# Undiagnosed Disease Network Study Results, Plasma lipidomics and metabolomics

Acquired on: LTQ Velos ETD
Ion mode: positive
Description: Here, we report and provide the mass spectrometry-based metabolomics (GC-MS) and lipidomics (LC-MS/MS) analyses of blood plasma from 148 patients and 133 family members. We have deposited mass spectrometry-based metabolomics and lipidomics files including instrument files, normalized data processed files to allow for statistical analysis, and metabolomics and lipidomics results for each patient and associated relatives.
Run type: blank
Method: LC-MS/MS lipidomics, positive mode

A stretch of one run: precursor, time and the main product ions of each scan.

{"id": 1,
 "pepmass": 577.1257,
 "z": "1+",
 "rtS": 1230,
 "data": [[221.0791,71.6],[239.1065,11.3],[281.0491,35.1],[299.0131,13.1],[355.0736,100.0],[415.0545,52.8],[489.0456,30.2],[558.8300,7.0],[559.5257,9.1],[568.9128,8.3]]}

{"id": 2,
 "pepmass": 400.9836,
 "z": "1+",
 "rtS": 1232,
 "data": [[199.1631,20.5],[233.2628,5.0],[255.0220,6.4],[271.1476,5.2],[283.3262,8.0],[299.1443,39.8],[300.1480,100.0],[301.1979,17.1],[311.3163,66.6],[313.2062,6.4],[319.2363,6.6],[341.2997,15.2],[357.1794,7.1],[365.3401,12.7],[382.4138,32.9],[383.3677,34.8],[384.4053,12.4],[386.0193,27.9]]}

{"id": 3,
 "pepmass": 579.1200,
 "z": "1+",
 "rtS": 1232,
 "data": [[221.1836,62.8],[222.1103,24.1],[223.0734,28.2],[239.2180,12.1],[241.0817,13.0],[281.0950,21.4],[282.1464,12.1],[283.1096,24.8],[299.2488,11.4],[355.1247,42.8],[356.1454,33.0],[357.1078,100.0],[415.2088,13.1],[416.1241,15.8],[417.0594,65.6],[490.9086,51.0],[560.7035,17.2],[561.4164,28.1]]}

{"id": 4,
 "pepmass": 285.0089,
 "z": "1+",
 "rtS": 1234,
 "data": [[94.9960,8.8],[147.0981,12.9],[157.1589,12.0],[187.1958,9.7],[197.2264,16.2],[203.1861,9.5],[221.2387,12.8],[221.8644,10.4],[225.1346,11.1],[227.2194,27.0],[229.2514,18.1],[239.2444,33.9],[249.1527,22.9],[257.2081,9.1],[266.1653,15.6],[267.1905,100.0],[267.9874,16.2],[268.9842,73.8]]}

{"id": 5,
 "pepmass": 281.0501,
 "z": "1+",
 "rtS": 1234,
 "data": [[151.1566,4.5],[155.1280,10.0],[169.2114,6.4],[207.1389,4.5],[221.1304,9.1],[222.2616,4.7],[223.1769,10.9],[235.1153,18.6],[237.1877,7.3],[239.1579,8.3],[245.2364,20.1],[262.2868,8.0],[263.1952,100.0]]}

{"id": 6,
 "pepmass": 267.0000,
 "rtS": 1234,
 "data": [[169.0852,0.6],[250.9674,1.0],[251.9741,0.6],[253.9542,0.7],[266.9988,100.0]]}

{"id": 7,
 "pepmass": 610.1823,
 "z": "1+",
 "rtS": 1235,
 "data": [[149.0448,15.6],[221.0843,27.3],[239.0947,12.4],[266.9989,6.2],[281.0507,15.7],[285.0093,24.4],[299.0615,17.2],[344.9763,4.2],[355.0697,100.0],[400.9845,13.7],[415.0363,10.0],[418.9948,5.9]]}

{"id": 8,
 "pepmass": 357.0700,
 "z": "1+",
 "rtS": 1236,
 "data": [[266.9989,7.7],[267.9987,14.2],[268.9956,17.1],[285.0089,29.2],[286.0093,48.1],[287.0063,64.7],[341.0365,2.7],[357.0671,100.0]]}

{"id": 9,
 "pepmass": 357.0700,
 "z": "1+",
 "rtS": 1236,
 "data": [[266.9981,31.6],[267.9459,47.9],[269.0269,100.0],[270.0068,4.9],[270.9949,21.6],[284.9652,14.0],[286.0607,28.2],[286.9660,53.5],[339.1382,13.4],[340.1862,9.3],[341.0697,15.1]]}

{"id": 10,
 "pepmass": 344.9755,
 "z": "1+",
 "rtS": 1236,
 "data": [[123.0844,10.5],[175.1518,15.5],[213.0731,34.1],[225.2841,11.5],[227.0895,15.3],[243.2751,12.2],[255.2421,19.0],[256.2684,13.5],[262.9780,17.8],[269.1425,12.4],[271.1575,22.3],[285.1903,26.5],[299.1995,36.9],[300.1577,23.6],[304.1488,24.5],[326.3459,15.7],[327.2600,100.0],[328.2526,43.8]]}

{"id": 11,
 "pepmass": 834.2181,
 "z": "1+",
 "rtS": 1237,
 "data": [[355.1035,4.7],[711.1822,6.1],[727.2134,13.6],[746.1329,4.1],[785.1170,5.4],[799.2648,16.8],[815.6418,5.9],[817.1193,100.0]]}

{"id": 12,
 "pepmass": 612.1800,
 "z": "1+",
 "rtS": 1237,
 "data": [[149.0447,24.3],[221.0840,36.1],[222.0846,10.3],[223.0806,13.7],[239.0945,16.3],[281.0506,15.3],[283.0473,10.0],[285.0091,25.0],[286.0095,11.6],[287.0061,17.0],[299.0611,15.5],[301.0582,12.2],[355.0695,70.6],[356.0699,55.6],[357.0672,100.0],[402.9823,15.6],[417.0346,13.0],[420.9927,7.8]]}

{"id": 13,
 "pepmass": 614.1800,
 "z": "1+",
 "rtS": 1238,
 "data": [[149.0447,22.6],[151.0413,11.7],[221.0841,21.8],[222.0850,11.0],[223.0806,19.6],[241.0909,9.2],[283.0474,13.8],[285.0088,11.1],[286.0096,9.4],[287.0061,23.3],[301.0579,16.9],[355.0692,20.9],[356.0703,32.2],[357.0673,100.0],[358.0673,49.3],[359.0649,51.4],[402.9810,10.4],[404.9809,12.0]]}

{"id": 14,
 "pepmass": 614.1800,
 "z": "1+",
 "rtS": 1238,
 "data": [[223.1459,5.3],[283.1050,5.1],[355.1028,19.9],[356.1409,30.2],[357.0899,100.0],[358.0881,48.6],[359.0431,61.5],[373.2095,5.1],[581.1524,10.4],[597.2636,4.3]]}

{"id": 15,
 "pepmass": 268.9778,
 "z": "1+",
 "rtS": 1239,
 "data": [[109.1007,2.7],[121.1012,3.0],[123.0796,2.1],[123.1159,2.9],[135.1154,1.8],[165.1616,1.8],[169.0853,2.5],[179.0940,1.5],[181.0832,3.4],[189.0133,1.6],[193.9997,1.5],[209.0794,1.9],[237.9101,1.8],[251.0870,1.9],[251.2009,3.8],[268.9780,100.0]]}

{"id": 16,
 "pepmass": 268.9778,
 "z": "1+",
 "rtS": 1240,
 "data": [[109.1403,5.6],[123.1442,16.1],[127.1508,11.3],[137.0512,6.5],[155.1555,7.3],[163.1470,5.6],[169.1536,8.6],[177.2116,7.0],[181.2080,7.0],[191.1230,7.0],[205.2505,7.3],[209.1881,20.3],[211.2250,13.1],[223.2404,14.7],[227.2598,6.5],[233.2329,24.6],[241.1722,6.1],[251.1522,100.0]]}

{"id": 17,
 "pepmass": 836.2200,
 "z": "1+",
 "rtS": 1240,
 "data": [[355.1818,4.7],[431.1611,4.8],[713.2364,5.8],[728.4576,5.5],[729.2069,12.8],[787.3466,4.8],[801.1574,20.2],[803.2985,6.2],[818.0635,13.3],[819.1946,100.0],[819.9273,5.2]]}

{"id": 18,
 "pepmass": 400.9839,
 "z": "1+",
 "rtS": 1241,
 "data": [[199.0541,18.2],[200.0452,7.3],[201.0610,5.8],[271.1750,4.3],[283.2786,10.9],[299.1484,44.2],[300.1455,100.0],[301.2067,15.0],[311.3087,63.7],[312.3083,13.9],[327.2095,5.1],[341.2074,7.6],[355.4179,6.2],[365.3452,9.1],[382.3984,19.1],[383.2831,44.4],[384.3236,5.3],[386.0513,6.1]]}

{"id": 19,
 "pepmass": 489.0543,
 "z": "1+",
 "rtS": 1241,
 "data": [[133.0866,4.1],[147.0664,4.0],[149.0446,17.4],[200.7873,4.1],[222.9910,7.8],[317.1035,8.7],[335.1170,13.5],[400.9841,100.0],[418.9950,40.5]]}

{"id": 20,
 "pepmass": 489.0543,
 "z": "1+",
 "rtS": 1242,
 "data": [[123.1061,4.6],[299.0565,4.3],[317.2540,6.0],[327.3247,10.6],[377.1569,12.6],[401.0398,100.0],[415.3241,4.7],[419.0996,11.2],[429.3327,16.2],[431.3577,6.3],[445.2313,9.0],[453.4912,5.2],[454.3735,6.5],[470.4030,14.8],[471.3445,57.4],[472.2794,20.9],[480.8876,22.1]]}

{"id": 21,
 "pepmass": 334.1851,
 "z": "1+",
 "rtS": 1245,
 "data": [[97.0958,22.5],[98.9952,18.0],[101.0830,21.0],[109.0817,27.1],[111.0473,15.5],[113.0761,15.6],[115.0891,17.4],[149.1484,10.6],[157.1489,23.9],[167.0470,16.3],[169.1056,18.5],[171.1632,13.1],[215.1472,10.9],[274.1185,18.2],[299.2185,27.1],[306.1394,12.5],[316.1953,65.4],[317.2084,100.0]]}

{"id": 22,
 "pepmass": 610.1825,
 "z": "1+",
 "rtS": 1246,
 "data": [[149.0446,15.6],[221.0840,27.1],[239.0945,13.3],[266.9985,5.9],[281.0505,16.1],[285.0089,23.5],[299.0611,17.1],[355.0693,100.0],[400.9841,12.7],[415.0358,10.2],[418.9946,6.0]]}

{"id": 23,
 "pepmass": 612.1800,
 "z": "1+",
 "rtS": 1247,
 "data": [[149.0445,25.8],[221.0840,38.5],[222.0842,10.7],[223.0804,13.7],[239.0943,15.0],[281.0506,16.1],[283.0479,12.1],[283.2622,9.8],[285.0091,26.1],[286.0096,10.6],[287.0059,18.6],[299.0615,15.8],[301.0585,12.7],[355.0694,72.0],[356.0702,51.3],[357.0673,100.0],[402.9819,18.5],[417.0343,13.3]]}

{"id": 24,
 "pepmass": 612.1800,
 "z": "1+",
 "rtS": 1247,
 "data": [[281.0518,4.5],[283.2267,7.9],[355.1096,65.5],[356.1087,45.9],[357.0837,100.0],[357.7041,4.2],[371.1730,4.6],[373.1396,6.4],[579.1694,8.9],[594.5350,5.2],[595.3875,11.1]]}

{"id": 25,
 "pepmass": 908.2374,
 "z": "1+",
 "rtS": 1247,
 "data": [[149.0446,12.9],[223.0631,29.5],[225.0426,18.5],[266.9988,8.9],[281.0504,32.3],[283.2629,9.9],[285.0089,33.8],[299.0611,35.3],[341.0172,27.7],[355.0693,100.0],[359.0275,36.8],[429.0888,8.9]]}

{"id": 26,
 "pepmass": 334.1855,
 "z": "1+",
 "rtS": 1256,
 "data": [[99.1265,29.9],[101.0828,40.2],[111.0427,13.8],[113.1417,29.3],[123.1294,18.7],[131.1322,12.1],[149.0635,14.6],[155.1257,9.1],[157.0680,18.8],[167.1854,14.5],[169.1432,36.5],[171.1259,26.0],[215.0149,38.5],[271.1440,10.3],[274.1831,17.5],[299.2177,20.0],[316.2228,100.0],[317.1321,88.4]]}

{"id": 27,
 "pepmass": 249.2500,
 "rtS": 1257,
 "data": [[118.1198,28.0],[132.1341,100.0],[189.1572,4.1],[203.2381,4.0],[207.1879,4.1],[231.1583,17.8]]}

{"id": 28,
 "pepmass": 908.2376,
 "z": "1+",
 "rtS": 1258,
 "data": [[149.0447,8.6],[223.0634,19.8],[225.0427,11.5],[266.9989,7.9],[281.0505,25.9],[285.0091,30.8],[299.0611,28.9],[341.0173,29.3],[355.0695,100.0],[359.0280,31.6],[371.1011,5.4],[415.0389,4.0],[429.0884,10.1]]}

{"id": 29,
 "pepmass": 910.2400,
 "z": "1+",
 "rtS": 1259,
 "data": [[149.0446,13.7],[223.0633,26.0],[225.0434,11.0],[281.0505,28.6],[282.0509,10.4],[285.0092,43.3],[286.0089,9.7],[287.0055,13.3],[299.0606,31.5],[341.0173,22.3],[342.0166,12.3],[343.0142,12.0],[355.0693,100.0],[356.0699,43.3],[357.0675,52.0],[359.0279,34.5],[360.0293,10.7],[361.0262,20.0]]}

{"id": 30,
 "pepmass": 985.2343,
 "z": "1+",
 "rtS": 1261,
 "data": [[461.0435,22.2],[626.6307,24.9],[686.5599,25.2],[688.3354,21.2],[837.7497,22.7],[867.7997,23.2],[897.8476,20.1],[911.9119,28.8],[924.0181,41.0],[925.0698,21.8],[926.3347,100.0],[940.7941,33.7],[941.8971,21.7],[950.3149,65.9],[951.2377,43.7],[967.9428,77.0],[968.7001,68.8],[969.6879,26.1]]}

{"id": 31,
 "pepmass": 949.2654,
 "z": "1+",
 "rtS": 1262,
 "data": [[465.4127,8.5],[666.6096,6.8],[772.0983,14.1],[819.6317,9.8],[820.6015,8.1],[828.8021,5.7],[845.0571,8.9],[846.1711,20.8],[860.4850,5.8],[861.3962,7.3],[865.3044,7.8],[889.7698,13.0],[891.7445,6.3],[905.5110,8.2],[914.3375,7.2],[931.7922,13.7],[932.7623,31.1],[934.1135,100.0]]}

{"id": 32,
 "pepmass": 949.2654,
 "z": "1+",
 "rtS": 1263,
 "data": [[589.5855,10.2],[673.4072,8.6],[757.2328,11.1],[761.5411,11.0],[803.3300,9.0],[817.5482,9.3],[818.5995,11.4],[819.5883,16.1],[845.1713,53.5],[858.9361,14.0],[863.7283,9.5],[874.3188,8.5],[888.6675,17.6],[889.5629,27.0],[913.7321,11.3],[930.6501,31.3],[931.6764,55.5],[933.2184,100.0]]}

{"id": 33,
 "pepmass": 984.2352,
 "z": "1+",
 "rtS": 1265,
 "data": [[551.2512,27.7],[595.3943,20.2],[681.4756,24.8],[811.2397,21.5],[849.6385,25.6],[855.5143,25.2],[857.5126,24.9],[867.7762,24.0],[896.9219,32.8],[897.7219,23.8],[924.2058,37.5],[925.5159,53.3],[927.6796,44.3],[939.3340,25.1],[949.7645,20.3],[966.7322,64.2],[967.8272,100.0],[976.3068,30.2]]}

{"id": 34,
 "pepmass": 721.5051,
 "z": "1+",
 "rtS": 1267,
 "data": [[283.2412,23.2],[463.2565,19.6],[465.1823,17.4],[533.3477,25.4],[574.5540,23.0],[575.5407,19.8],[591.4070,27.3],[621.3715,16.0],[633.5575,13.8],[647.5739,15.6],[661.4461,100.0],[663.4951,26.0],[675.5834,14.2],[685.4560,17.8],[686.5294,14.5],[702.7294,24.2],[703.6070,79.3],[704.6247,25.0]]}

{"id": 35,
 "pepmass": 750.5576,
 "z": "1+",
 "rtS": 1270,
 "data": [[237.1229,7.9],[283.2351,23.0],[311.2857,8.1],[382.0313,7.5],[590.9760,11.1],[619.4283,13.7],[620.4881,22.7],[659.8376,9.0],[661.7850,9.8],[663.5450,100.0],[676.3729,10.4],[689.4689,11.4],[690.6606,17.9],[692.7555,9.4],[715.5877,15.3],[731.7613,18.6],[732.7230,53.9],[733.5209,28.3]]}

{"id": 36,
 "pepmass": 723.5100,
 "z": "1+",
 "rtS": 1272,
 "data": [[305.2471,5.0],[309.3087,6.8],[477.2714,5.4],[535.3715,5.7],[593.4993,13.0],[607.5435,6.0],[608.6603,5.7],[634.6601,5.0],[635.5389,11.3],[649.6043,5.2],[663.4484,82.7],[664.5640,100.0],[665.4425,12.3],[679.5249,5.8],[687.5212,5.4],[704.8776,13.8],[705.6285,67.5],[706.5769,27.0]]}

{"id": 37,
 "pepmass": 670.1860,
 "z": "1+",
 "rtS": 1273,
 "data": [[147.0654,4.5],[149.0447,30.9],[167.0550,5.5],[207.0320,4.7],[221.0841,41.6],[225.0426,31.0],[239.0945,16.7],[266.9987,6.3],[281.0505,14.8],[285.0090,23.0],[299.0612,15.6],[341.0173,86.6],[355.0695,67.6],[359.0277,100.0],[400.9840,15.1],[418.9948,6.4],[429.0878,39.6],[475.0025,6.9]]}

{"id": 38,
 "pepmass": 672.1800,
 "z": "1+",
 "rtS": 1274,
 "data": [[149.0447,61.8],[221.0842,64.4],[223.0804,22.0],[225.0427,50.9],[239.0946,26.6],[285.0090,26.0],[299.0611,21.9],[341.0173,85.3],[342.0177,50.4],[343.0154,81.7],[355.0695,63.6],[356.0700,36.0],[357.0674,65.0],[359.0279,100.0],[360.0284,66.2],[361.0257,99.6],[429.0880,22.6],[431.0866,50.8]]}

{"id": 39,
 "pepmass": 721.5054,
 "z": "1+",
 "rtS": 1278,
 "data": [[248.9882,16.3],[255.2390,22.8],[464.4236,18.1],[479.3440,27.3],[511.4101,16.2],[519.5058,17.3],[533.3718,29.6],[574.6715,24.3],[575.3398,20.2],[591.3185,57.8],[607.6135,16.0],[633.4527,31.6],[661.5573,31.2],[663.4715,20.4],[686.5620,15.9],[702.4761,22.2],[703.4370,100.0],[712.2496,19.4]]}

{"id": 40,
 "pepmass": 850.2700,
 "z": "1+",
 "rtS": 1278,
 "data": [[149.0450,19.2],[223.0648,21.5],[281.0485,22.4],[285.0095,65.4],[286.0069,18.5],[299.0588,18.5],[301.0561,16.5],[341.0153,28.4],[343.0178,26.7],[355.0696,100.0],[356.0694,61.7],[357.0669,75.8],[359.0268,23.4],[360.0315,19.3],[361.0254,25.5],[386.0915,14.0],[473.9946,13.0],[659.7700,13.2]]}

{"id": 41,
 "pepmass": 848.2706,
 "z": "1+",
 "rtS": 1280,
 "data": [[149.0447,9.9],[223.0631,12.8],[225.0423,7.3],[237.0790,9.9],[266.9989,6.9],[281.0507,19.7],[285.0091,35.1],[299.0614,22.9],[341.0178,26.3],[355.0694,100.0],[359.0276,30.0],[371.1019,7.1],[415.0381,5.8],[429.0889,7.6]]}

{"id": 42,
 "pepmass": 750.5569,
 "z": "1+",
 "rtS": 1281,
 "data": [[283.2386,18.7],[479.4650,15.0],[493.3974,15.2],[562.4375,12.7],[620.2859,22.2],[634.4791,16.1],[635.4606,14.3],[661.6969,14.9],[662.6506,19.1],[663.5460,36.7],[689.6705,25.2],[690.5291,42.8],[692.5960,14.1],[714.5092,19.6],[715.6454,22.8],[731.6984,30.8],[732.6147,100.0],[733.6392,41.8]]}

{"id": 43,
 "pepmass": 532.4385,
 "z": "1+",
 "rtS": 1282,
 "data": [[497.3674,11.5],[515.4038,100.0]]}

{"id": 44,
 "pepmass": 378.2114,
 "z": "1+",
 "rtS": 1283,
 "data": [[95.1144,21.8],[97.0467,21.5],[99.0324,56.5],[101.0579,32.7],[111.1287,20.9],[113.0951,33.9],[115.1405,23.3],[137.1147,14.7],[141.1472,19.3],[157.1344,36.0],[248.1569,39.0],[315.2350,12.2],[318.1373,29.3],[342.2924,14.6],[343.2300,31.6],[359.2809,43.0],[360.2898,100.0],[361.1924,98.5]]}

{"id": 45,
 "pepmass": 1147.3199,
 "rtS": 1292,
 "data": [[429.0915,98.9],[430.0080,37.4],[467.4708,38.3],[503.9694,84.9],[741.5057,61.4],[764.3283,28.1],[875.4831,30.6],[957.7738,64.2],[1087.1168,55.5],[1088.0703,79.7],[1096.4603,29.6],[1101.9034,50.9],[1111.4441,100.0],[1112.3961,96.4],[1128.3873,30.5],[1129.0460,63.9],[1129.7551,40.8],[1130.5176,56.4]]}

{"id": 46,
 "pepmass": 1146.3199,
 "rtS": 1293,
 "data": [[355.1275,76.5],[429.2049,100.0],[430.0534,49.0],[503.1629,37.9],[515.1971,32.3],[634.3273,37.1],[917.8831,46.1],[927.9599,30.0],[1015.1319,30.5],[1024.9703,63.4],[1061.2921,28.9],[1073.0508,28.1],[1086.3036,98.8],[1101.0171,38.8],[1109.8195,37.1],[1111.0408,79.4],[1128.1666,67.5],[1129.0076,44.3]]}

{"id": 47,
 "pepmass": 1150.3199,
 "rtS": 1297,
 "data": [[405.3674,32.6],[736.6677,32.9],[801.0311,44.7],[832.4362,45.2],[861.6950,37.6],[1006.0679,31.7],[1022.2529,30.4],[1057.0482,28.6],[1062.7162,42.7],[1087.2119,26.1],[1090.4973,39.3],[1092.8529,25.2],[1104.4034,31.8],[1106.7843,34.2],[1114.6598,95.7],[1132.1792,86.4],[1133.1283,100.0],[1141.8401,45.0]]}

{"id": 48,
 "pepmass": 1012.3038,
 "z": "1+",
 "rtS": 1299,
 "data": [[280.9865,30.2],[341.0569,13.0],[354.9475,49.1],[371.1217,17.1],[429.1237,85.7],[445.2518,11.2],[503.0519,100.0],[724.9380,11.4],[909.8109,16.1],[951.8598,25.7],[962.0543,15.2],[963.2034,73.1],[967.9227,13.5],[976.0638,21.6],[977.2056,25.9],[993.8197,32.1],[994.8611,33.8],[996.0150,13.6]]}

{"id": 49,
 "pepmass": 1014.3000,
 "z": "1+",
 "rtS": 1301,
 "data": [[281.0692,37.7],[355.1392,58.8],[357.1444,32.8],[429.0886,100.0],[430.1564,36.3],[431.1885,75.0],[503.0814,32.4],[504.3444,29.3],[754.6165,31.0],[940.3492,32.1],[953.9515,35.1],[954.8037,44.9],[956.1549,73.8],[964.6865,68.7],[965.4714,93.3],[979.2135,50.4],[996.1330,94.9],[996.9910,64.1]]}

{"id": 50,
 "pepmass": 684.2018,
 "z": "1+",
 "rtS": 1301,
 "data": [[149.0449,33.9],[167.0554,6.4],[207.0322,5.0],[221.0845,49.4],[223.0636,7.6],[225.0429,34.7],[239.0948,20.7],[266.9990,6.1],[281.0509,17.5],[285.0094,23.8],[299.0616,18.3],[341.0178,91.4],[355.0700,76.4],[359.0281,100.0],[400.9847,16.5],[418.9953,6.8],[429.0886,46.1],[475.0032,8.3]]}

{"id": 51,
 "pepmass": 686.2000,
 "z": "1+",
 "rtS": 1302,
 "data": [[149.0447,61.6],[221.0842,65.5],[223.0794,22.6],[225.0428,50.8],[239.0946,29.2],[285.0092,25.8],[341.0174,82.4],[342.0179,48.9],[343.0155,87.5],[355.0697,73.0],[356.0703,40.6],[357.0676,76.2],[359.0280,92.9],[360.0282,58.1],[361.0258,100.0],[429.0881,30.2],[430.0891,24.2],[431.0868,58.0]]}

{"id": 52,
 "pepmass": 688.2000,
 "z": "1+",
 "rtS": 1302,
 "data": [[149.0449,46.8],[221.0845,41.3],[223.0805,32.9],[225.0433,33.1],[341.0178,31.0],[342.0185,34.3],[343.0157,85.4],[344.0158,36.9],[345.0140,30.2],[357.0681,70.6],[358.0683,31.0],[359.0325,36.3],[360.0288,40.8],[361.0264,100.0],[362.0265,43.1],[363.0235,40.9],[431.0874,39.8],[433.0850,31.0]]}

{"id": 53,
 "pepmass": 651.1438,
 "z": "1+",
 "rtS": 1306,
 "data": [[221.0616,100.0],[239.1615,20.9],[295.1998,34.5],[355.0825,99.9],[429.0623,67.4],[463.4642,15.1],[489.1659,92.0],[519.4446,14.3],[521.3571,16.5],[562.8082,18.3],[563.4410,29.5],[591.5258,22.6],[593.3605,25.8],[594.6217,16.9],[605.2833,15.5],[608.6520,18.4],[632.6922,32.4],[633.5783,44.3]]}

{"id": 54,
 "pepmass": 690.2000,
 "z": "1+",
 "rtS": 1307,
 "data": [[149.0446,48.0],[151.0413,40.2],[221.0840,33.1],[223.0805,53.4],[225.0435,30.9],[227.0391,38.4],[343.0147,78.2],[344.0153,73.1],[345.0127,85.2],[357.0673,67.3],[358.0681,57.8],[359.0640,76.4],[361.0258,100.0],[362.0255,91.4],[363.0236,93.2],[364.0232,35.8],[432.0867,34.6],[433.0839,54.7]]}

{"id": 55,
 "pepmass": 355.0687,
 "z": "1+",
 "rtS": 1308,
 "data": [[266.9885,100.0],[268.9690,19.0],[285.0226,57.3],[337.2673,4.0],[339.0779,8.6]]}

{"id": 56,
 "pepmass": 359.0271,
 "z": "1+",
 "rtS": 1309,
 "data": [[101.1046,10.4],[177.1504,13.0],[211.2035,12.5],[245.1843,15.7],[268.1600,11.7],[269.0404,28.3],[271.1518,100.0],[272.9756,14.8],[279.2612,11.0],[285.2054,15.6],[289.0577,44.5],[299.1812,22.2],[323.2752,19.4],[340.4045,15.5],[341.2986,96.5],[342.2937,10.7],[343.1045,14.2],[355.3689,11.7]]}

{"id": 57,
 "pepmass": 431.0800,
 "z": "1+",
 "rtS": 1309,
 "data": [[147.0653,4.9],[149.0446,41.6],[150.0435,6.1],[151.0413,12.9],[167.0550,5.9],[225.0426,6.6],[311.2938,17.1],[326.9828,8.1],[341.0170,18.1],[342.0169,27.3],[343.0149,79.3],[359.0277,24.0],[360.0282,32.8],[361.0255,100.0]]}

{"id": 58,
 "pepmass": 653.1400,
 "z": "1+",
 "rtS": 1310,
 "data": [[221.2421,29.2],[310.6652,15.2],[311.3531,15.0],[355.0998,21.0],[357.2144,13.9],[431.2299,23.0],[437.4803,14.1],[481.4228,13.9],[491.2382,29.5],[523.3663,38.6],[565.2849,41.9],[593.4627,33.0],[594.8303,22.5],[607.4683,15.2],[617.6521,15.2],[634.5787,15.0],[635.4509,100.0],[636.4538,78.3]]}

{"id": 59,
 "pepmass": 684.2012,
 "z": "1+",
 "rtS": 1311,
 "data": [[147.0655,4.7],[149.0447,33.7],[167.0552,6.9],[221.0842,45.1],[223.0633,7.8],[225.0427,33.4],[239.0946,20.4],[266.9988,6.2],[281.0506,16.3],[285.0091,21.7],[299.0613,15.4],[341.0174,85.1],[355.0695,74.6],[359.0278,100.0],[400.9843,16.0],[418.9951,6.3],[429.0881,44.2],[475.0022,7.7]]}

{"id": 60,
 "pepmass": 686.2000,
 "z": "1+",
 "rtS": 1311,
 "data": [[149.0446,55.0],[221.0839,61.3],[223.0790,21.6],[225.0427,49.1],[239.0945,25.2],[285.0090,23.2],[341.0169,65.4],[342.0173,38.1],[343.0153,78.8],[355.0692,62.4],[356.0695,34.1],[357.0672,71.1],[359.0275,92.8],[360.0281,46.5],[361.0255,100.0],[429.0873,32.3],[430.0883,20.5],[431.0854,52.2]]}

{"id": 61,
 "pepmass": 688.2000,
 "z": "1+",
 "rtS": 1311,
 "data": [[149.0446,42.7],[221.0841,41.0],[223.0800,35.4],[225.0425,29.9],[342.0165,26.5],[343.0144,75.6],[344.0146,32.5],[345.0126,30.0],[356.0690,28.1],[357.0666,67.9],[358.0669,33.7],[359.0299,36.9],[360.0283,38.8],[361.0251,100.0],[362.0264,38.5],[363.0232,43.8],[431.0860,34.0],[433.0830,29.5]]}

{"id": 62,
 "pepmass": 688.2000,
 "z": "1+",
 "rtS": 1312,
 "data": [[341.0740,4.1],[342.0436,6.1],[343.0349,14.3],[344.0359,6.1],[345.1428,9.5],[355.0593,9.9],[356.0961,6.1],[357.1409,24.5],[358.0791,8.9],[359.1087,10.5],[429.0685,19.6],[430.1159,31.4],[431.1122,100.0],[432.1107,62.8],[433.0650,91.9]]}

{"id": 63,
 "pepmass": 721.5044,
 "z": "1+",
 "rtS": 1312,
 "data": [[105.0383,35.3],[123.9767,33.5],[143.1235,31.4],[244.0126,33.2],[244.9129,36.9],[279.1270,40.5],[283.2626,100.0],[356.6501,34.5],[563.1839,31.7],[574.2864,33.1]]}

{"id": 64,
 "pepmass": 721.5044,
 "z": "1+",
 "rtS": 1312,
 "data": [[449.2503,22.1],[463.4629,24.4],[479.3687,27.5],[533.3829,24.2],[561.3746,25.5],[575.2390,21.5],[591.3278,57.0],[633.4735,34.1],[647.5187,20.6],[660.8225,26.2],[661.4745,86.7],[663.4932,39.0],[675.5746,20.7],[685.4131,30.6],[694.6487,91.4],[702.9600,49.9],[703.6492,100.0],[704.5707,47.0]]}

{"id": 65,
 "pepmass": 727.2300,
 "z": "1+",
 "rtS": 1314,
 "data": [[238.8451,26.6],[251.1107,33.4],[279.3265,41.3],[295.1719,31.1],[409.3557,32.0],[425.1532,34.4],[537.3619,28.3],[555.2605,28.3],[565.2028,28.6],[581.0771,38.4],[597.3854,35.9],[627.4233,26.8],[639.2353,50.0],[653.3809,30.6],[667.3682,45.9],[708.7979,100.0],[709.6332,58.6],[710.7907,34.3]]}

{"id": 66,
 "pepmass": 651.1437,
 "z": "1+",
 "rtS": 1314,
 "data": [[377.2713,13.5],[407.2418,13.7],[423.3238,12.7],[429.1187,21.7],[435.3363,15.1],[463.2690,14.5],[521.2967,37.0],[563.3438,24.2],[577.2075,16.6],[591.4100,42.2],[592.6465,16.0],[593.4255,24.6],[595.4008,21.6],[615.3987,19.4],[616.4403,12.7],[632.6437,100.0],[633.6053,88.2],[634.4937,17.7]]}

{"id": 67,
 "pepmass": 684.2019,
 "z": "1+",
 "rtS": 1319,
 "data": [[149.0448,31.9],[167.0554,5.7],[207.0319,5.0],[221.0843,45.0],[223.0635,7.4],[225.0428,31.0],[239.0947,18.9],[266.9986,5.8],[281.0507,14.7],[285.0093,21.9],[299.0615,16.8],[341.0176,81.5],[355.0697,72.7],[359.0280,100.0],[400.9845,15.7],[418.9945,6.1],[429.0882,42.3],[475.0028,7.2]]}

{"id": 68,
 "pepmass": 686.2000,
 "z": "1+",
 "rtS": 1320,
 "data": [[149.0447,56.6],[221.0841,63.4],[222.0850,20.9],[225.0428,54.2],[239.0945,34.4],[285.0095,29.6],[299.0606,21.7],[341.0175,77.5],[342.0178,49.2],[343.0153,76.4],[355.0695,67.3],[356.0695,36.3],[357.0675,68.5],[359.0278,97.1],[360.0282,52.7],[361.0258,100.0],[429.0875,23.3],[431.0863,54.2]]}

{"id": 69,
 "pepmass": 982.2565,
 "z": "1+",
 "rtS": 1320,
 "data": [[149.0446,12.4],[223.0630,20.8],[225.0417,17.3],[267.0021,10.6],[281.0512,36.1],[283.2644,20.2],[285.0089,39.4],[299.0614,34.4],[303.0361,7.4],[311.2961,17.5],[314.3372,7.4],[341.0183,37.9],[355.0695,100.0],[359.0272,31.9],[402.9247,7.8],[505.0125,7.4],[560.1603,6.9],[613.0255,7.6]]}

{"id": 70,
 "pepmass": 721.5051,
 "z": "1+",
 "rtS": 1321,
 "data": [[109.1012,63.5],[123.1163,40.1],[141.9320,38.5],[195.0980,41.3],[197.7746,30.8],[235.0859,36.3],[283.0930,36.2],[283.2630,100.0],[317.1647,33.7],[335.8654,34.6],[445.9204,33.8],[649.0981,36.0],[653.3080,37.5]]}

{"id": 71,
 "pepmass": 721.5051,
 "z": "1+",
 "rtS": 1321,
 "data": [[283.1260,27.3],[465.4834,24.6],[533.2556,22.7],[574.6065,25.5],[591.4055,48.2],[607.4761,29.3],[621.4255,19.0],[633.5424,32.7],[660.5828,15.4],[661.5159,100.0],[663.5058,43.0],[675.5076,19.2],[677.0791,24.7],[686.5814,19.3],[694.6852,48.7],[702.8808,35.5],[703.5905,84.7],[704.6774,43.9]]}

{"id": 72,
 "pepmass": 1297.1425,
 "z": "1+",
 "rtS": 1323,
 "data": [[1175.1949,17.7],[1249.1167,26.8],[1263.1370,100.0],[1264.7358,4.5],[1265.3777,11.3]]}

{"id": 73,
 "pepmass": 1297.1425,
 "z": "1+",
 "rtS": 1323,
 "data": [[1174.0656,18.7],[1247.9980,29.1],[1261.4309,19.3],[1262.1256,100.0],[1264.0447,12.4],[1279.9905,4.7]]}

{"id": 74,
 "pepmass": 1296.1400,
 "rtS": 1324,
 "data": [[1159.2209,4.2],[1173.2686,23.1],[1247.1381,29.7],[1260.5005,20.2],[1261.2412,100.0],[1263.0043,18.7],[1279.2250,4.0]]}
